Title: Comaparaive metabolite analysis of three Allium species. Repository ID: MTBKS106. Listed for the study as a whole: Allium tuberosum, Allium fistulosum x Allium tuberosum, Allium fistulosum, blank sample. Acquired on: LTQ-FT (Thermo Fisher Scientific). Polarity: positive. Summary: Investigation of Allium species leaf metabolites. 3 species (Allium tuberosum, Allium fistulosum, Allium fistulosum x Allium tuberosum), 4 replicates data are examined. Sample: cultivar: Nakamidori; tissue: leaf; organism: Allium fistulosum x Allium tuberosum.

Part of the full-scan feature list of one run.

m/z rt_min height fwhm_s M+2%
595.145 27.92 1.3e5 9 -
241.074 28.00 1.7e5 17 -
1103.103 28.00 1.3e5 26 -
374.160 28.06 1.6e5 10 -
807.345 28.12 1.5e5 9 -
805.329 28.15 2.4e5 9 7
235.180 28.21 3.4e5 46 -
625.155 28.24 1.2e5 9 -
235.181 28.33 3.0e5 7 -
344.153 28.35 1.3e5 8 27
344.149 28.38 1.5e6 10 2
687.291 28.38 4.8e5 8 -
345.153 28.38 3.4e5 10 -
241.075 28.38 1.5e5 7 -
241.074 28.47 1.7e5 19 -
241.074 28.63 1.7e5 12 -
235.180 28.66 3.4e5 23 -
380.032 28.73 1.8e5 358 -
821.360 28.79 6.5e5 9 11
235.180 28.85 3.1e5 8 -
241.074 28.85 1.8e5 17 -
235.180 29.08 3.3e5 31 -
235.181 29.14 3.0e5 8 -
241.074 29.14 2.0e5 23 -
685.275 29.33 1.5e5 10 -
241.074 29.37 2.1e5 14 13
457.116 29.53 3.4e5 11 -
235.180 29.53 3.1e5 35 -
798.339 29.56 1.5e5 13 -
241.074 29.59 2.1e5 20 -
325.041 29.74 1.9e5 7 34
204.051 29.77 3.4e5 9 -
757.384 29.77 1.2e5 7 -
163.025 29.80 7.3e5 5 5
474.142 29.80 5.0e5 11 -
811.303 29.80 2.4e5 9 -
163.024 29.83 6.9e5 5 5
204.051 29.86 2.6e5 7 15
378.036 29.88 2.6e5 7 -
235.181 29.88 2.3e5 7 -
